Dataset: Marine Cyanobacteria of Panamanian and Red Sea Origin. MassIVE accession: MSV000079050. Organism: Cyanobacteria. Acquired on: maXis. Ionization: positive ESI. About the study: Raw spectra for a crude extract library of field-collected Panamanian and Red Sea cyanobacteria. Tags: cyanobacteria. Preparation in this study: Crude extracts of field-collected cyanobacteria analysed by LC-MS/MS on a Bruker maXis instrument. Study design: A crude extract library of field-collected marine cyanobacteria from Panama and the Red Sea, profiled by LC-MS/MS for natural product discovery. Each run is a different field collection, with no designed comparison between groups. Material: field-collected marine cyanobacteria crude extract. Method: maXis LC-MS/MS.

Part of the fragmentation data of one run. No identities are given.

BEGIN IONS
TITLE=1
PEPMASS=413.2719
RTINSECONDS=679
100.079 4
137.130 6
151.152 7
177.165 6
185.171 9
212.198 6
223.202 5
231.871 5
254.248 4
301.138 6
311.033 4
361.398 4
377.378 27
378.380 11
394.403 100
395.404 35
396.418 6
END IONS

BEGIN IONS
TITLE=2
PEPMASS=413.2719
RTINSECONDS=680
111.079 2
296.292 2
301.142 5
377.375 19
378.379 4
394.404 53
395.406 23
396.412 4
413.267 100
END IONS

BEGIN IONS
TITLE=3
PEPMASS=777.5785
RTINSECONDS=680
129.049 1
143.083 2
146.128 1
149.022 1
197.121 1
211.063 1
239.188 1
241.179 1
279.152 1
281.179 1
288.191 1
301.140 3
331.732 1
337.145 2
371.311 1
385.242 1
391.283 3
392.284 2
393.300 17
399.256 1
413.266 16
414.271 2
473.230 1
507.290 1
516.413 1
600.493 1
613.489 2
727.589 1
735.480 1
737.493 1
773.606 3
774.615 3
775.330 1
775.516 8
775.620 2
777.569 100
END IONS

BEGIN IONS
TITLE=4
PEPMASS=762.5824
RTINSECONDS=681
254.247 6
266.282 4
278.284 24
279.271 9
296.295 37
297.298 12
314.304 30
315.309 6
332.315 12
393.296 7
532.506 7
550.517 22
551.523 7
568.529 45
569.531 11
586.539 100
587.542 31
588.544 8
744.560 6
END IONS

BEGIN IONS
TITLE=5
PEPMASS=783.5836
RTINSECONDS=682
301.139 5
391.278 4
393.297 100
394.301 22
413.265 52
414.268 15
END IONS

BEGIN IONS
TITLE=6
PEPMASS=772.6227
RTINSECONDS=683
85.101 3
97.101 4
123.081 3
133.084 4
137.141 3
138.105 3
146.127 3
149.020 4
177.117 5
184.072 2
185.124 4
191.068 3
227.210 3
241.196 3
302.713 3
311.292 3
327.246 2
331.222 3
367.106 2
386.393 3
413.270 3
447.301 2
490.293 2
495.347 3
535.244 2
573.786 3
712.362 2
713.482 2
755.586 8
756.586 7
768.524 3
769.487 9
770.487 7
770.591 2
770.764 3
772.612 100
END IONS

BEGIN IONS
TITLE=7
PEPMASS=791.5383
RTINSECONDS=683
99.045 21
147.114 21
149.021 21
184.071 16
262.252 17
278.282 16
290.083 14
296.296 34
313.274 44
314.306 31
317.209 17
321.245 17
404.255 15
491.262 16
495.281 15
497.307 73
498.309 25
515.258 16
535.287 68
535.435 16
536.295 27
570.193 15
572.277 21
591.480 16
593.295 40
593.793 42
594.299 24
594.795 18
595.323 14
598.536 23
599.883 18
616.548 100
617.552 38
652.307 16
775.583 15
789.517 24
END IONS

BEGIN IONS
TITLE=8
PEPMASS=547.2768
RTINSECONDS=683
149.023 34
191.987 32
192.070 30
236.160 30
236.228 31
263.178 26
341.185 31
351.702 29
375.364 30
420.213 34
421.234 35
432.242 29
433.200 47
434.245 47
435.253 100
447.217 46
460.264 29
461.214 33
473.197 42
476.225 84
478.220 48
479.543 37
487.248 41
489.246 66
491.240 39
504.253 66
515.235 44
516.253 66
517.259 30
519.270 82
520.248 28
521.290 45
532.241 32
534.517 39
544.424 29
545.512 40
END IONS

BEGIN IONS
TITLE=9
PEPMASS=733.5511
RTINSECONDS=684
242.155 1
245.128 1
259.146 1
306.170 1
313.280 1
319.227 1
361.219 1
437.264 1
447.233 1
500.396 1
537.341 1
539.255 1
572.556 1
595.285 1
712.558 1
713.544 1
715.513 1
719.395 1
728.190 1
729.586 1
730.453 1
730.507 1
730.598 1
731.490 4
731.587 1
733.544 100
END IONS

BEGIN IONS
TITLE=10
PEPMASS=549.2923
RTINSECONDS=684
222.221 3
264.267 3
266.139 1
405.207 1
406.213 1
419.223 1
420.225 1
433.201 2
434.207 1
434.243 4
435.204 1
435.253 8
436.256 3
447.217 9
448.224 2
449.271 1
460.225 1
461.235 4
463.235 1
473.200 1
476.226 1
488.231 1
489.265 1
506.264 1
515.234 1
517.258 2
520.247 4
521.291 13
522.293 4
523.299 1
534.267 1
534.523 3
535.524 1
547.271 10
547.505 1
549.286 100
END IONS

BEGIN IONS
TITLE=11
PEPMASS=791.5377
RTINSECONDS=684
149.022 5
184.075 2
239.235 3
243.083 2
280.274 2
296.297 3
309.205 2
313.275 4
314.308 2
317.205 3
318.212 3
332.310 2
333.238 2
369.271 2
442.767 2
497.309 14
498.309 8
515.242 3
516.248 2
535.286 9
536.295 3
550.275 2
553.202 2
569.329 2
593.799 2
595.306 3
599.411 2
605.393 3
605.907 2
616.554 4
629.484 3
679.448 2
787.910 2
788.489 3
789.529 5
791.526 100
END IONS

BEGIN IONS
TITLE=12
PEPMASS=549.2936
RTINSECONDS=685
264.268 1
266.139 1
405.207 1
419.221 1
420.229 1
433.201 3
434.207 1
434.245 3
435.254 8
436.255 3
447.217 8
448.219 4
448.257 1
449.224 1
449.257 1
461.233 3
462.236 2
463.243 1
473.233 1
489.263 1
492.250 1
506.269 1
507.265 1
517.257 2
518.257 1
519.264 1
520.246 4
521.291 12
522.292 4
523.295 1
534.261 1
534.525 1
535.527 1
547.269 3
549.287 100
END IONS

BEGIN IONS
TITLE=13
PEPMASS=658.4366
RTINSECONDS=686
119.083 2
152.107 3
174.070 2
201.124 2
219.141 2
228.140 5
246.149 13
247.132 4
248.156 2
256.135 4
257.133 2
269.133 2
274.140 14
275.144 3
292.153 11
293.156 2
294.156 2
310.162 3
311.172 2
314.142 3
374.155 6
403.204 2
426.259 10
427.265 3
486.282 22
487.282 2
538.388 3
546.299 6
547.307 5
598.400 6
599.413 4
600.415 2
643.460 2
651.802 4
655.509 2
658.428 100
END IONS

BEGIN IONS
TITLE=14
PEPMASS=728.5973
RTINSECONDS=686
111.115 3
119.081 3
133.084 5
147.116 3
159.114 3
177.116 6
177.167 3
179.115 3
184.070 3
185.073 3
221.142 3
263.179 3
297.306 3
309.187 3
316.235 3
323.197 3
339.279 3
341.333 5
346.218 3
388.244 5
389.252 3
459.259 4
477.314 5
478.327 3
532.242 4
588.222 3
604.548 3
664.497 3
684.390 3
701.387 3
711.563 19
712.559 10
724.440 3
724.764 3
726.625 3
728.587 100
END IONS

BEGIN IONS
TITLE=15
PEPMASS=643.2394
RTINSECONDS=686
99.045 9
152.081 7
193.094 6
267.234 6
285.109 6
293.170 7
300.289 6
328.264 6
422.245 6
425.738 6
469.168 7
470.169 7
477.236 6
477.325 7
497.173 9
501.419 7
511.184 9
527.421 6
529.325 8
531.238 8
564.182 6
567.211 7
568.211 5
569.186 8
570.201 7
584.218 40
585.216 35
586.212 26
587.222 6
625.231 5
626.407 5
640.401 6
640.458 6
641.444 25
641.547 6
643.232 100
END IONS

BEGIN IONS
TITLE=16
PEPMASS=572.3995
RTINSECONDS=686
145.100 2
147.115 4
174.125 2
175.110 4
177.088 2
202.121 13
203.123 4
211.095 3
220.134 3
231.118 3
240.265 3
248.128 14
262.253 3
266.139 7
267.144 3
288.122 6
317.172 2
348.137 4
349.145 2
400.244 11
401.250 2
405.227 2
460.265 4
461.273 4
506.270 2
512.374 4
513.371 4
538.445 2
543.236 2
548.343 2
569.231 7
569.301 3
570.234 8
570.394 2
570.486 2
572.391 100
END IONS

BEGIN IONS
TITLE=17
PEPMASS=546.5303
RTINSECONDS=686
266.139 5
405.205 5
420.231 5
433.203 27
434.208 7
434.244 18
435.253 63
436.255 19
447.217 64
448.220 17
461.234 25
462.236 14
463.244 6
489.264 5
506.265 6
517.261 11
518.263 5
520.245 32
521.291 100
522.293 28
534.263 7
END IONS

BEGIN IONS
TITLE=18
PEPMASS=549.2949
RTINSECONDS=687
248.127 1
266.138 1
419.223 1
433.203 3
434.205 1
434.246 3
435.255 11
436.257 3
447.218 11
448.223 2
461.234 4
462.237 3
463.246 1
489.264 1
506.269 1
517.260 2
520.246 4
521.292 16
522.294 6
523.296 1
534.260 1
549.288 100
END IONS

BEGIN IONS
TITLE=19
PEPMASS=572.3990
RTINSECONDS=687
174.130 4
175.110 2
185.098 2
193.128 2
202.123 10
203.103 2
203.124 3
220.136 5
248.127 11
249.131 3
266.141 7
267.139 3
288.120 7
292.159 2
293.136 2
317.173 3
348.141 4
400.246 10
401.253 3
460.267 6
461.223 2
461.271 3
462.277 3
470.213 2
481.177 3
482.180 3
484.182 2
503.248 2
512.376 7
513.378 2
541.238 3
542.239 2
569.232 16
569.438 2
570.235 12
572.393 100
END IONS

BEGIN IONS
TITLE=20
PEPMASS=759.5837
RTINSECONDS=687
296.296 5
391.282 100
392.284 22
568.527 8
586.540 8
END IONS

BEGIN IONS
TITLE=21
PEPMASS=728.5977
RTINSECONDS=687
111.117 4
126.058 5
132.072 4
133.086 12
177.117 4
221.134 4
271.175 4
274.113 3
278.326 4
279.159 4
289.162 4
357.162 4
359.119 3
361.216 5
363.214 3
388.244 6
391.277 32
392.287 5
409.176 5
420.701 4
459.279 8
503.345 4
535.193 6
543.496 4
548.385 4
555.334 4
636.287 4
660.221 4
681.522 3
710.320 9
711.563 23
712.557 7
713.549 5
725.583 6
725.624 5
728.589 100
END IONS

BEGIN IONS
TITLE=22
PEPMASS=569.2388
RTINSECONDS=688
157.102 2
174.128 2
175.112 3
202.123 17
203.122 2
220.133 8
230.117 7
240.270 3
248.129 22
249.131 3
266.140 20
267.143 2
288.122 7
317.173 3
348.143 7
378.264 3
379.266 2
400.247 13
460.267 13
461.230 6
461.270 4
467.173 3
469.213 5
481.176 9
482.179 6
483.178 4
495.190 2
503.249 3
505.265 2
512.370 10
513.374 3
540.190 4
541.234 14
542.242 4
543.233 5
569.233 100
END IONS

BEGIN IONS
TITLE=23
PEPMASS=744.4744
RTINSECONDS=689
135.117 7
171.118 10
200.115 6
245.152 7
254.156 22
256.163 8
272.166 7
273.169 8
277.160 8
278.133 8
282.150 16
300.155 13
318.169 13
336.182 8
338.343 12
371.350 8
379.223 9
380.231 8
486.371 6
491.344 11
512.307 8
513.316 6
572.315 9
573.327 11
603.454 6
624.429 10
625.437 8
626.460 11
663.494 8
684.445 15
685.465 17
686.481 8
741.492 9
741.595 7
742.568 8
744.466 100
END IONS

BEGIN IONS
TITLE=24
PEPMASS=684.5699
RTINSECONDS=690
133.086 37
174.082 21
177.113 28
207.135 11
251.153 14
265.167 13
273.121 12
309.192 11
327.212 11
341.341 18
344.315 18
348.127 13
363.273 11
375.112 14
385.109 18
385.274 10
385.369 18
404.063 17
421.233 10
477.318 20
478.324 15
565.851 13
579.480 10
614.824 14
628.158 11
646.490 10
650.479 11
667.534 100
668.534 41
668.615 16
668.671 11
669.542 13
681.334 11
681.522 13
682.423 19
682.489 20
END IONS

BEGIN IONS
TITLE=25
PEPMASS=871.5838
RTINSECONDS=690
140.073 7
146.116 5
198.117 5
223.133 6
233.225 5
253.123 6
287.238 7
341.234 5
364.268 5
414.273 9
461.224 7
486.355 27
491.259 5
533.253 61
534.260 32
535.269 11
536.281 8
537.273 7
572.394 9
573.376 6
591.269 9
592.263 34
592.340 13
593.273 92
593.380 11
594.280 28
595.283 12
814.544 5
829.569 9
856.625 6
867.523 6
868.545 7
869.500 9
869.557 6
869.714 8
871.573 100
END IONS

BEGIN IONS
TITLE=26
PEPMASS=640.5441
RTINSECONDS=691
117.091 4
131.069 4
133.087 11
177.109 8
200.017 4
263.134 4
281.133 5
282.192 5
283.192 5
302.215 3
311.298 8
317.180 7
317.221 4
318.167 3
320.163 7
341.343 6
365.196 7
372.239 5
385.364 4
393.188 4
417.295 4
418.295 4
477.323 16
478.322 7
572.359 3
573.441 4
578.477 5
623.510 41
624.515 24
624.588 4
625.524 6
637.432 6
638.294 8
638.507 7
640.536 100
END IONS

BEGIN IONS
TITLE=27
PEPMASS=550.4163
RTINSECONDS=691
137.102 6
147.115 7
149.093 7
174.132 9
175.111 10
179.118 8
193.111 6
197.132 7
202.122 37
203.124 6
220.131 18
222.223 6
225.124 18
230.116 10
239.236 6
243.134 9
248.128 80
249.133 22
266.139 100
267.141 17
277.209 12
295.223 12
309.251 13
337.250 16
356.265 7
378.264 19
379.271 14
422.311 6
434.247 6
441.328 6
447.213 6
467.381 6
511.387 7
534.530 14
535.543 7
547.380 7
END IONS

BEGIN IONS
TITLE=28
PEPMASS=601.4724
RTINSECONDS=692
111.095 1
190.132 1
226.013 1
276.157 1
312.255 1
313.280 1
322.167 1
364.191 1
395.218 1
453.774 1
462.248 1
488.219 1
517.259 2
576.915 1
581.299 1
584.476 1
597.512 1
597.884 1
598.431 1
598.525 1
599.413 8
599.512 1
601.466 100
END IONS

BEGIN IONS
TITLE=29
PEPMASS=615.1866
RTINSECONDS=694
461.234 11
462.236 6
505.262 7
515.168 4
525.128 7
526.139 4
527.127 11
534.264 11
535.267 5
585.187 13
587.183 12
588.188 9
613.182 91
615.181 100
END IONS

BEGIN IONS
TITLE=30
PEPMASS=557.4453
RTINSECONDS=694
109.103 2
147.085 1
153.180 1
169.045 1
171.141 1
177.163 1
205.112 1
223.057 2
237.113 2
242.080 1
253.131 1
255.217 2
297.133 2
305.317 1
319.338 1
355.365 2
358.354 1
363.361 2
368.255 1
369.195 1
371.361 2
379.405 1
405.412 1
406.412 1
440.456 1
487.489 2
488.498 2
501.466 1
505.492 2
523.492 1
536.567 2
540.461 1
554.362 1
555.379 6
555.468 1
557.440 100
END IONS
